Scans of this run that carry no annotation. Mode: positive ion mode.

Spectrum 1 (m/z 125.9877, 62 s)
strong (>30%): 113.966 116.938 120.942

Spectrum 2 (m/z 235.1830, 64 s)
strong (>30%): 105.947 136.949 143.948 152.956 160.913 177.912 183.910 190.104 200.930 210.963 216.933 218.940 230.937
medium (5-30%): 127.003 129.007 142.035 145.078 149.106 153.027 157.126 167.026 167.065 167.918 169.971 178.924 182.926 184.920 186.915 191.013 198.924 199.936 210.925 217.944 227.008 231.952 232.965

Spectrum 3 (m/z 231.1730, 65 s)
strong (>30%): 112.921 113.970 123.117 124.954 127.007 131.964 133.979 145.017 146.915 151.034 152.954 153.991 160.911 163.026 168.926 171.986 182.051 191.941 194.905 204.131
medium (5-30%): 122.978 125.021 149.897 150.915 150.971 154.065 155.921 165.062 166.931 172.982 176.927 181.041 183.947 186.938 213.922 214.088

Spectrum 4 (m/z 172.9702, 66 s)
strong (>30%): 97.958 116.933 124.975 127.943 133.985 138.953 142.985 143.038 150.024 152.083 152.953 156.963
medium (5-30%): 88.014 103.010 105.021 107.963 110.059 112.965 114.988 115.037 115.969 118.918 118.955 120.927 125.991 130.999 131.937 131.998 134.942 136.005 136.939 144.089 145.020 146.033 153.005 154.958

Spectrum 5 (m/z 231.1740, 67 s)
strong (>30%): 100.994 106.029 115.972 116.934 117.954 118.972 120.086 124.981 127.010 134.978 143.996 145.021 146.917 148.118 148.912 152.955 155.920 158.927 160.913 168.925 176.982 177.903 177.922 178.948 187.040 187.067 191.942 193.942 194.908 200.073 200.946 204.904 205.849 212.103 212.924 215.095

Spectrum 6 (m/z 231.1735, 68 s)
strong (>30%): 124.979 126.091 127.008 152.954 168.925 173.930 176.941 183.907 191.942 194.912 215.096 222.966
medium (5-30%): 106.964 130.087 131.966 132.956 133.981 145.018 152.031 161.065 163.023 164.975 169.021 178.934 182.939 185.010 195.910 196.919 200.068 200.944 201.057 201.077 205.949 212.916 212.936 214.950

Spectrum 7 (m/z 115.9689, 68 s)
strong (>30%): 88.955 110.975 115.969
medium (5-30%): 111.979

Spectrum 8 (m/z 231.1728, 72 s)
strong (>30%): 96.929 101.950 110.975 124.976 125.942 127.003 132.908 133.981 141.019 141.957 141.985 146.917 152.953 153.961 155.010 155.918 164.929 168.926 171.086 177.916 177.985 178.955 182.065 194.905 195.912 197.073 199.927 200.075 202.080 205.936 209.938 212.924 213.919 215.095 216.091 223.109

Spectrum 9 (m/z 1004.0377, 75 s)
strong (>30%): 943.999
medium (5-30%): 169.054 205.236 252.034 317.062 754.146 757.237 797.748 804.531 855.654 867.143 875.756 898.046 923.578 933.043 944.201 944.941 944.996 945.113

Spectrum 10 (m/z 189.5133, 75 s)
strong (>30%): 97.992 110.975 115.007 118.931 121.995 122.020 124.990 133.029 134.062 134.945 137.973 142.016 142.983 144.046 145.054 146.997 148.039 148.980 160.976 162.056 170.961 171.980 178.925
medium (5-30%): 112.110 117.956 121.967 123.904 123.977 137.063 140.033 140.960 152.952 154.953 158.981 172.995 174.979

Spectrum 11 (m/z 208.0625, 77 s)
strong (>30%): 122.951 144.046 148.043 158.971 162.059 176.982
medium (5-30%): 104.053 109.075 112.993 116.053 120.981 121.096 122.971 124.974 126.029 133.073 133.979 138.967 138.996 140.960 145.022 145.048 145.980 163.056 166.965 168.929 174.950 174.987 181.052 182.985 183.955 186.942 190.958 194.912 194.994 196.919

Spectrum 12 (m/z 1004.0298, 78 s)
strong (>30%): 944.000 944.998
medium (5-30%): 162.881 170.156 645.014 654.195 681.825 785.686 805.852 820.938 821.925 840.614 873.201 887.236 899.699 900.822 914.739 932.594 944.083 945.180 946.012
weak (<5%): 170.125 820.756 933.013

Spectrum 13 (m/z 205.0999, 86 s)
strong (>30%): 118.068 125.989 136.002 143.038 144.079 146.063 152.951
medium (5-30%): 99.996 102.951 102.967 120.953 133.084 136.951 140.965 142.983 143.998 145.085 145.918 145.951 146.965 147.023 158.085 159.000 159.090 162.972 164.971 171.063 172.968 174.979 182.981 186.966 188.983 191.054 194.908 197.951 200.947

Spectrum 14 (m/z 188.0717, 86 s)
strong (>30%): 116.932 128.946 134.944 138.954 142.992 143.073 164.967 176.981
medium (5-30%): 91.055 104.956 115.055 117.059 118.088 119.000 121.971 122.951 127.052 129.915 136.991 140.966 144.965 152.953 158.970 159.970 170.961 176.060 178.009

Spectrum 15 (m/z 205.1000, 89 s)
strong (>30%): 116.060 118.067 143.075
medium (5-30%): 91.059 102.971 109.075 115.054 117.074 117.991 119.065 120.927 120.945 122.000 127.059 130.065 131.047 132.044 132.080 133.084 138.961 142.018 142.069 142.969 144.085 145.073 146.065 147.063 158.975 160.076 162.008 164.985 166.852 174.966 182.982 184.985 197.948

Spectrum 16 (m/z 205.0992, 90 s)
strong (>30%): 91.053 97.992 99.047 102.968 107.974 114.920 117.059 117.930 118.066 127.940 128.059 132.081 133.088 133.981 136.981 137.957 138.961 140.961 143.070 144.085 146.065 147.063 152.956 156.964 156.984 158.068 161.963 164.983 167.086 174.992 188.928 191.941 194.911 196.947 197.946 202.947

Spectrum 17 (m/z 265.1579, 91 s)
strong (>30%): 134.943 147.026 162.939 165.102 182.961 200.956 216.937 234.954
medium (5-30%): 98.990 116.933 117.076 122.947 123.057 123.091 135.092 147.093 150.055 150.919 159.038 162.087 164.929 166.109 169.039 170.965 172.069 176.898 192.913 199.927 199.947 200.995 218.940 231.940 236.947 239.921 245.892 255.961

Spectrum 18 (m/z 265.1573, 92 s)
strong (>30%): 116.934 118.948 123.093 125.987 131.978 134.942 152.950 155.946 164.069 165.102 165.907 168.907 178.102 183.950 196.052 200.953 204.023 209.886 236.912 236.948
medium (5-30%): 101.994 116.004 146.915 147.091 159.121 162.094 162.942 166.104 178.921 180.947 218.908 218.943 230.936 232.929 238.970 255.878

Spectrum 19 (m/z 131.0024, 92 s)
strong (>30%): 116.931
medium (5-30%): 118.929

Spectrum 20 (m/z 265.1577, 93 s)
strong (>30%): 165.105 265.158
medium (5-30%): 120.066 130.092 134.057 156.020 163.017 168.036 178.099 184.066 185.912 185.953 188.088 192.965 198.947 200.928 206.961 208.936 212.919 218.896 218.937 219.942 221.924 221.948 222.942 226.936 228.886 228.928 230.934 236.953 239.934 244.940 249.076 253.243 257.971 263.107

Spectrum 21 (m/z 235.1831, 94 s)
strong (>30%): 107.052 116.932 139.121 158.972 168.927 168.982 171.926 176.896 186.939 198.934 200.928 213.945 218.937 230.931
medium (5-30%): 99.990 100.952 119.011 141.900 160.916 167.920 174.022 174.984 176.060 176.922 178.953 181.916 182.915 183.911 184.953 194.940 196.944 203.944 208.921 216.934 218.122 221.927

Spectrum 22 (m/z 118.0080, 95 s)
strong (>30%): 97.990 100.932 100.956

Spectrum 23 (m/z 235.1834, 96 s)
strong (>30%): 96.048 97.990 120.951 163.964 168.928 186.934 191.919 191.946 192.010 192.965 198.929 200.929 214.920 216.933 218.940 221.929
medium (5-30%): 100.996 107.066 114.994 123.042 132.902 132.967 137.112 144.003 156.919 167.034 169.935 177.951 185.931 188.108 192.943 200.961 203.938 209.955 212.919 217.931

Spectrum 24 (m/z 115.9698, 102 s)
strong (>30%): 115.950

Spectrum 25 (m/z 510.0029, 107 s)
strong (>30%): 117.076 135.119 187.116 197.954 297.082 311.871 316.938 321.914 332.175 335.174 341.875 352.885 354.932 355.356 363.857 365.839 368.887 370.889 372.366 378.168 380.831 388.898 389.891 392.931 394.862 394.985 395.919 396.850 397.485 413.012 424.390 434.320 442.852 448.519 475.800 508.045

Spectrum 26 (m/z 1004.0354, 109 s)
strong (>30%): 944.009
medium (5-30%): 712.745 775.406 796.198 800.117 823.626 870.111 874.760 903.440 918.474 925.151 944.470 945.006 945.149 945.571 945.663 946.002 946.220 947.837 949.020
weak (<5%): 933.098 945.272

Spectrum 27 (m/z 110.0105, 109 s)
strong (>30%): 97.993
medium (5-30%): 100.964

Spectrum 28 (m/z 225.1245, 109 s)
strong (>30%): 97.002 98.936 101.951 101.992 110.975 126.056 134.945 135.076 135.949 141.965 149.111 156.102 161.109 162.012 162.114 166.959 167.923 168.922 178.926 184.969 186.968 195.918 203.083 207.114 209.976
medium (5-30%): 96.937 114.945 128.939 136.030 138.942 163.941 164.051 168.971 180.950 208.122 208.933

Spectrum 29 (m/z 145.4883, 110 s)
strong (>30%): 106.964 115.971 124.976 133.980
medium (5-30%): 88.954 97.961 97.996 100.932 104.008 105.013 106.009 107.964 110.973 111.027 116.932 116.973 118.996 120.940 122.018 124.013 124.079 125.057 125.991 131.960 132.067 133.832 133.958 134.009 134.942 136.935 142.985
weak (<5%): 134.974

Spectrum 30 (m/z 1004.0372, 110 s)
strong (>30%): 944.005
medium (5-30%): 544.764 773.716 793.633 820.174 826.645 844.767 858.608 944.758 945.010 945.058 945.125 945.987 948.885
